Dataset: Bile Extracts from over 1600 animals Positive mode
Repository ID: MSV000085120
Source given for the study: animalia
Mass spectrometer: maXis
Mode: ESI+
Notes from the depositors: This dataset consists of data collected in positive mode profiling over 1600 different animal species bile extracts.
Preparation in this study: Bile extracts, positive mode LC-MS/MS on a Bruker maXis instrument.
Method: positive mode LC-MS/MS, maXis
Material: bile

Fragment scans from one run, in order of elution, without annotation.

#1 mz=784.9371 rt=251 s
DOMINANT (> 60 %): [462.266	538.281]
MAJOR (25–60 %): [480.277	539.284]
MINOR (5–25 %): [337.251	413.261	463.266	464.269	481.278	484.249	498.286	499.294	502.259	516.297	520.272	540.277]
TRACE (≤ 5 %): [338.257	395.256	414.273	482.282	521.273]

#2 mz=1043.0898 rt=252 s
DOMINANT (> 60 %): [462.266	498.288	538.280]
MAJOR (25–60 %): [480.276	516.298	539.284	1031.594	1032.601]
MINOR (5–25 %): [463.269	464.267	481.281	482.276	499.289	500.288	517.304	520.270	540.285	1033.595	1034.605]
TRACE (≤ 5 %): [518.301	533.334	1031.427]

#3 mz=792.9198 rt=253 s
DOMINANT (> 60 %): [462.265]
MAJOR (25–60 %): [463.270	480.275	538.280]
MINOR (5–25 %): [337.250	338.257	464.264	481.280	498.284	499.289	500.211	516.296	520.271	539.293	560.266]
TRACE (≤ 5 %): [319.242	482.271	484.261	502.256	518.212	554.242	560.224]

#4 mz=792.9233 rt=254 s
DOMINANT (> 60 %): [462.265]
MAJOR (25–60 %): [463.271	480.274	538.278]
MINOR (5–25 %): [319.239	337.252	413.268	464.271	481.276	498.290	499.287	500.214	501.212	502.253	516.288	520.230	520.275	539.284	554.254	560.263]
TRACE (≤ 5 %): [518.225	540.288]

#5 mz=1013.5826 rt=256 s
DOMINANT (> 60 %): [462.265]
MAJOR (25–60 %): [463.268	480.277]
MINOR (5–25 %): [337.251	464.260	481.283	498.285	499.287	516.301]
TRACE (≤ 5 %): [319.240	338.254	482.279]

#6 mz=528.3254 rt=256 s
DOMINANT (> 60 %): [184.071]
MAJOR (25–60 %): [148.003]
MINOR (5–25 %): [104.102	126.019	185.075	227.144	337.251	395.250	413.265	462.263	463.270	484.251	502.261	510.316	520.269	528.325]
TRACE (≤ 5 %): [208.063	209.133	258.111	319.242	338.251	485.246]

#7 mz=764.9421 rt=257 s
DOMINANT (> 60 %): [462.265]
MAJOR (25–60 %): [480.277]
MINOR (5–25 %): [337.250	463.270	464.267	481.278	498.290	499.295	516.299]
TRACE (≤ 5 %): [338.250]

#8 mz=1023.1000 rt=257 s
DOMINANT (> 60 %): [462.267	480.275	498.288]
MAJOR (25–60 %): [463.268	481.282	499.295	516.301]
MINOR (5–25 %): [337.255	464.238	464.277	482.280	500.284	501.287	517.295	518.287	538.284	1013.580	1014.577	1015.606]
TRACE (≤ 5 %): [337.227	480.176	1015.512]

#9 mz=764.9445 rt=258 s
DOMINANT (> 60 %): [462.265]
MAJOR (25–60 %): [463.269	480.278]
MINOR (5–25 %): [337.254	338.252	464.271	481.281	482.281	498.286	499.288	500.298	516.299]
TRACE (≤ 5 %): [319.236	465.269	520.274]

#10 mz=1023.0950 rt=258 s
DOMINANT (> 60 %): [462.266	480.278	498.285	516.294]
MAJOR (25–60 %): [481.277	499.288]
MINOR (5–25 %): [337.242	463.206	463.268	464.263	480.205	482.264	500.287	517.258	517.302	518.285	519.311	520.273	538.288	539.280	1013.587	1014.598]

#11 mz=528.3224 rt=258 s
DOMINANT (> 60 %): [184.071]
MAJOR (25–60 %): [148.002	337.253]
MINOR (5–25 %): [104.104	126.019	159.115	174.053	185.075	208.063	209.127	227.114	227.139	227.183	248.091	319.243	395.259	413.269	462.261	463.272	484.243	502.270	520.264]

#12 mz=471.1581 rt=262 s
DOMINANT (> 60 %): [160.042	174.057]
MAJOR (25–60 %): [128.052	176.069	220.041]
MINOR (5–25 %): [114.035	116.070	129.051	136.072	137.046	146.062	161.045	172.039	177.074	177.102	189.068	216.099	217.063	218.068	263.119	309.125	335.105]

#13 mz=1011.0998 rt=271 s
DOMINANT (> 60 %): [464.282	522.284]
MAJOR (25–60 %): [465.285	482.293	523.286]
MINOR (5–25 %): [462.264	466.284	480.277	483.297	498.286	500.304	504.275	524.292	999.607]
TRACE (≤ 5 %): [486.263	501.301	505.276	522.172	1000.607]

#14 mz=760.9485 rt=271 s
DOMINANT (> 60 %): [464.281]
MAJOR (25–60 %): [465.284	486.263	522.285]
MINOR (5–25 %): [466.282	482.293	487.266	504.275	505.280	523.289	524.286]
TRACE (≤ 5 %): [462.270	483.294	506.277]

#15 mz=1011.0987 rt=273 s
DOMINANT (> 60 %): [464.281	522.286]
MAJOR (25–60 %): [465.286	482.293	523.287]
MINOR (5–25 %): [462.266	466.285	480.275	483.292	498.288	500.303	504.272	524.287	999.610]
TRACE (≤ 5 %): [484.291	486.265	501.302	516.297	1000.599]

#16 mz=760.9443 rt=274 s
DOMINANT (> 60 %): [464.281]
MAJOR (25–60 %): [465.284	522.285]
MINOR (5–25 %): [466.278	482.295	483.299	486.265	487.267	504.276	505.281	523.289	524.285]
TRACE (≤ 5 %): [297.080	462.267	500.301]

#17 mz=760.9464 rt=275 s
DOMINANT (> 60 %): [464.280]
MAJOR (25–60 %): [465.284	486.265	504.273	522.285]
MINOR (5–25 %): [466.281	482.296	487.266	505.276	523.288	524.282]
TRACE (≤ 5 %): [339.269	462.268	483.296	488.262	500.301]

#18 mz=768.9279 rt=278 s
DOMINANT (> 60 %): [464.280]
MAJOR (25–60 %): [465.284	522.284]
MINOR (5–25 %): [466.285	482.292	486.268	502.228	504.274	523.289]
TRACE (≤ 5 %): [201.163	339.268	487.250	487.275	505.279]

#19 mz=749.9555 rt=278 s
DOMINANT (> 60 %): [464.281]
MAJOR (25–60 %): [465.284]
MINOR (5–25 %): [466.283	482.293]
TRACE (≤ 5 %): [208.062	339.266	483.295]

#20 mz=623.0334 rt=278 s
DOMINANT (> 60 %): [540.005	623.033]
MAJOR (25–60 %): [393.969	477.988	558.018]
MINOR (5–25 %): [269.936	289.942	290.925	329.960	331.953	333.948	351.959	353.954	413.975	415.972	455.987	457.983	475.994	541.009]
TRACE (≤ 5 %): [287.943	291.936	478.987]

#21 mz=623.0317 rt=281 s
DOMINANT (> 60 %): [540.005	623.032]
MAJOR (25–60 %): [477.989	558.016]
MINOR (5–25 %): [289.943	331.951	351.958	393.971	413.979	415.969	455.989	475.995	541.010]
TRACE (≤ 5 %): [287.942	290.923	291.936	311.941	353.956	373.961	395.964	457.981	478.989]

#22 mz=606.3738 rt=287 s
DOMINANT (> 60 %): [184.071]
MINOR (5–25 %): [104.104	185.071	588.366	589.352]
TRACE (≤ 5 %): [331.267]

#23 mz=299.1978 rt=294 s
DOMINANT (> 60 %): [279.073]
MAJOR (25–60 %): [297.082]
MINOR (5–25 %): [129.065	131.079	143.083	145.098	155.083	157.096	169.099	171.113	173.098	183.114	184.074	185.093	197.131	199.109	199.149	210.080	259.065	264.049	280.076	299.198]

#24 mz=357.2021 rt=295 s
DOMINANT (> 60 %): [355.264]
MAJOR (25–60 %): [119.085	129.066	145.101	159.116	185.131	199.149	211.148	213.162	239.179	247.166	261.185]
MINOR (5–25 %): [105.067	133.099	147.112	169.094	173.127	187.146	201.163	214.164	227.141	227.177]

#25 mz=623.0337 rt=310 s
DOMINANT (> 60 %): [540.006	623.033]
MAJOR (25–60 %): [477.986	558.020]
MINOR (5–25 %): [125.988	269.932	329.959	331.955	351.960	353.954	373.967	393.970	413.977	415.974	455.988	457.977	475.992	478.989	541.004]
TRACE (≤ 5 %): [289.936	395.966	496.001]

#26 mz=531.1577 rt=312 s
DOMINANT (> 60 %): [313.078]
MAJOR (25–60 %): [355.122]
MINOR (5–25 %): [295.066	314.082	413.298	414.307	462.275	505.283]
TRACE (≤ 5 %): [189.161	201.164	356.130	489.112	531.159]

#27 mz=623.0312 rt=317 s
DOMINANT (> 60 %): [540.004	623.029]
MAJOR (25–60 %): [475.993	477.985	558.014]
MINOR (5–25 %): [287.948	290.928	291.929	331.952	351.961	353.953	373.966	393.969	413.977	415.969	455.987	478.986	541.007	559.020]
TRACE (≤ 5 %): [184.074	289.943	393.921]

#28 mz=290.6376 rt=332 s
DOMINANT (> 60 %): [184.071]
MAJOR (25–60 %): [228.978]
MINOR (5–25 %): [104.089	104.107	117.071	124.998	145.098	149.008	167.017	180.959	181.019	185.076	190.957	198.977	216.943	216.977	240.099	246.985	254.989]
TRACE (≤ 5 %): [131.063	244.023	269.093]

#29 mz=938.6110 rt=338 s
DOMINANT (> 60 %): [516.304]
MAJOR (25–60 %): [457.232	517.307]
MINOR (5–25 %): [104.104	184.071	458.234	494.323	518.311]

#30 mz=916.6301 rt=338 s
DOMINANT (> 60 %): [494.320]
MAJOR (25–60 %): [104.105	184.072]
MINOR (5–25 %): [457.232	476.309	483.252	494.235	495.325	496.329	516.298	542.317]
TRACE (≤ 5 %): [105.109	185.080	445.225	458.217	517.310]

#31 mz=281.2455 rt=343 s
DOMINANT (> 60 %): [184.072	216.975]
MAJOR (25–60 %): [104.102	190.958	228.978]
MINOR (5–25 %): [112.990	124.996	129.071	130.998	136.931	148.994	149.008	163.014	172.957	184.031	198.962	210.966	214.964	220.973	240.087	244.020	258.048]

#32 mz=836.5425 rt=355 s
DOMINANT (> 60 %): [459.246	518.320]
MAJOR (25–60 %): [104.105	519.324]
MINOR (5–25 %): [460.250]
TRACE (≤ 5 %): [520.327]

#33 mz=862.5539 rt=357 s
DOMINANT (> 60 %): [485.261	544.335]
MAJOR (25–60 %): [146.979	545.338]
MINOR (5–25 %): [339.286	486.266]
TRACE (≤ 5 %): [340.290	487.267	518.319	546.338]

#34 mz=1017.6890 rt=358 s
DOMINANT (> 60 %): [184.071]
MAJOR (25–60 %): [496.335	522.351]
MINOR (5–25 %): [104.104	185.074	459.247	497.342	518.324	523.362	544.335]
TRACE (≤ 5 %): [519.327	1017.687]

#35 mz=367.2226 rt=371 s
DOMINANT (> 60 %): [324.324]
MAJOR (25–60 %): [309.279]
MINOR (5–25 %): [129.066	131.082	135.079	142.080	143.083	145.099	146.097	147.114	159.115	161.089	185.133	186.098	211.151	226.157	310.280	325.331	349.196	365.144	365.189	367.220]

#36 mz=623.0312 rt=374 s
DOMINANT (> 60 %): [540.003	623.034]
MAJOR (25–60 %): [184.069	455.986	477.991	558.016]
MINOR (5–25 %): [265.006	283.018	289.937	331.948	339.280	351.960	373.966	393.968	395.966	413.979	415.972	441.236	475.992	478.988	541.007	621.299]

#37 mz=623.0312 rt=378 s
DOMINANT (> 60 %): [540.005	623.035]
MAJOR (25–60 %): [184.073	393.971	455.984	477.990	558.020]
MINOR (5–25 %): [125.990	247.933	283.017	287.946	289.948	290.929	311.097	331.952	351.961	413.973	415.970	457.980	475.993	478.986	541.014]

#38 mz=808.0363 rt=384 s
DOMINANT (> 60 %): [546.349]
MAJOR (25–60 %): [104.104	487.277	547.353]
MINOR (5–25 %): [488.283	548.358]
TRACE (≤ 5 %): [184.072]

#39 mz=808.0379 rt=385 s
DOMINANT (> 60 %): [546.352]
MAJOR (25–60 %): [104.105	487.278	547.351]
MINOR (5–25 %): [184.073	488.282	548.357]
TRACE (≤ 5 %): [544.335]

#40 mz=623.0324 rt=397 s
DOMINANT (> 60 %): [283.017	540.007	623.033]
MAJOR (25–60 %): [341.305	393.971	443.254	475.993	477.985	558.016]
MINOR (5–25 %): [176.988	203.053	265.007	289.946	331.951	342.305	351.962	413.977	415.969	444.257	455.989	461.262	541.013]

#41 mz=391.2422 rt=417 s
DOMINANT (> 60 %): [391.245]
MAJOR (25–60 %): [149.020	349.198]
MINOR (5–25 %): [95.085	145.097	149.114	151.061	195.120	372.777	389.200	389.231	389.267]
TRACE (≤ 5 %): [131.080]

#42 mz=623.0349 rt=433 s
DOMINANT (> 60 %): [540.006	623.033]
MAJOR (25–60 %): [477.991	558.018]
MINOR (5–25 %): [204.972	245.939	287.946	311.941	325.215	331.952	343.197	351.961	353.951	361.206	393.966	413.976	415.970	455.985	457.977	475.994	541.003	559.016]

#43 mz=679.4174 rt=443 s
DOMINANT (> 60 %): [679.421]
MAJOR (25–60 %): [184.069]
MINOR (5–25 %): [349.215	375.222	505.231]
TRACE (≤ 5 %): [99.043	133.057	166.050	222.133	231.092	253.151	344.194	345.226	359.232	396.295	483.255	555.322	677.354	677.494	677.530]

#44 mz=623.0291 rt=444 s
DOMINANT (> 60 %): [540.006	623.031]
MAJOR (25–60 %): [393.965	477.988	558.010]
MINOR (5–25 %): [125.991	309.941	331.956	333.949	351.231	351.959	353.949	373.958	395.963	413.977	415.972	455.988	457.984	475.990	478.989	541.010	559.023]

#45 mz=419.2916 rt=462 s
DOMINANT (> 60 %): [419.292]
MINOR (5–25 %): [107.085	120.078	146.983	166.084	184.069	203.037	417.252]
TRACE (≤ 5 %): [129.070	157.089	173.096	191.183	221.038	317.184	321.122	322.145]

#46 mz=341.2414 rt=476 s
DOMINANT (> 60 %): [184.073	279.071	297.079]
MAJOR (25–60 %): [279.029	280.070]
MINOR (5–25 %): [95.085	124.995	131.085	145.103	157.098	169.098	171.117	185.069	213.162	236.232	237.237	257.264	259.069	264.050	264.258	265.269	298.086]

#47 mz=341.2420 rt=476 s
DOMINANT (> 60 %): [184.073	279.071	297.083]
MAJOR (25–60 %): [280.074]
MINOR (5–25 %): [98.982	124.998	129.069	131.076	161.112	184.011	185.077	186.076	236.242	237.246	238.234	257.086	264.049	264.265	265.265	277.079	298.086]
TRACE (≤ 5 %): [293.220]

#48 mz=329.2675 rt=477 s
DOMINANT (> 60 %): [184.072]
MINOR (5–25 %): [184.043	185.075	208.201	236.202	236.235	264.267	265.275	286.281	327.075]
TRACE (≤ 5 %): [110.103	111.114	124.996	185.051	237.251	256.264	265.220	285.275	327.222]

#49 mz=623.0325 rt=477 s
DOMINANT (> 60 %): [540.005	623.033]
MAJOR (25–60 %): [393.969	477.989	558.020]
MINOR (5–25 %): [245.930	329.953	331.922	331.955	351.952	352.931	353.951	413.946	413.973	415.974	455.985	457.979	475.994	477.886	478.983	539.899	541.007]

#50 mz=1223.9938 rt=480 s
DOMINANT (> 60 %): [423.320]
MAJOR (25–60 %): [424.324	441.331]
MINOR (5–25 %): [442.335	823.657]
TRACE (≤ 5 %): [425.327	824.659]

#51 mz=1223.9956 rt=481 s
DOMINANT (> 60 %): [423.320]
MAJOR (25–60 %): [424.324	441.331]
MINOR (5–25 %): [442.337	464.347]
TRACE (≤ 5 %): [425.326	823.664]

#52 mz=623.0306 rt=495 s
DOMINANT (> 60 %): [540.003	623.027]
MAJOR (25–60 %): [393.965	477.988	558.012]
MINOR (5–25 %): [204.974	269.936	289.942	291.928	331.954	333.934	351.955	353.956	371.227	393.934	413.978	414.979	415.973	455.988	475.998	541.002	542.014]

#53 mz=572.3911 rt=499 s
DOMINANT (> 60 %): [572.390]
MAJOR (25–60 %): [202.121	248.126	266.137]
MINOR (5–25 %): [175.110	203.124	220.126	230.116	248.082	249.133	267.136	288.124	348.142	400.240	460.268	461.278	512.367	513.367]
TRACE (≤ 5 %): [268.144	312.269	569.402	570.572]

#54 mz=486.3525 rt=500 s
DOMINANT (> 60 %): [486.355]
MAJOR (25–60 %): [374.225]
MINOR (5–25 %): [262.104	374.164	375.241]
TRACE (≤ 5 %): [184.075	195.067	208.204	236.220	281.214	374.113	376.233	379.180	484.324]

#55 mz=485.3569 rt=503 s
DOMINANT (> 60 %): [485.359]
MINOR (5–25 %): [120.078	166.081	374.215]
TRACE (≤ 5 %): [184.074	222.055	262.059	262.114	263.103	283.261	375.245	483.312]

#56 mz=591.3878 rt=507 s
DOMINANT (> 60 %): [591.386]
MAJOR (25–60 %): [479.257]
MINOR (5–25 %): [135.095	184.068	185.083	193.043	195.095	211.056	213.075	229.069	247.234	252.880	367.139	480.267	481.276	533.385	589.403	589.439]
TRACE (≤ 5 %): [149.060	184.890	216.936	223.146]

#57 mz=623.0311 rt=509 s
DOMINANT (> 60 %): [540.000	623.032]
MAJOR (25–60 %): [475.995	477.985	558.015]
MINOR (5–25 %): [125.990	269.926	290.924	291.937	331.950	336.946	351.953	354.942	371.212	371.971	373.961	393.969	413.965	415.966	455.984	541.010	557.954]

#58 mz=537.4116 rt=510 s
DOMINANT (> 60 %): [537.406]
MINOR (5–25 %): [142.935	255.153	256.264	268.933	283.250	284.274	311.295	312.306	369.298	413.256	519.294	535.384]

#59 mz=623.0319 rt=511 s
DOMINANT (> 60 %): [540.006	623.035]
MAJOR (25–60 %): [477.981	558.011]
MINOR (5–25 %): [125.989	225.108	291.933	331.949	351.948	353.958	371.213	393.934	393.972	413.970	415.972	416.966	455.979	475.992	540.995	602.029	620.434	621.450]

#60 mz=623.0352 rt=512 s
DOMINANT (> 60 %): [540.008	623.032]
MAJOR (25–60 %): [413.971	477.991	558.022]
MINOR (5–25 %): [331.957	339.191	351.959	352.950	353.942	371.215	373.963	393.967	415.970	455.955	455.990	475.994	478.990	539.925	557.990	620.435	621.452]
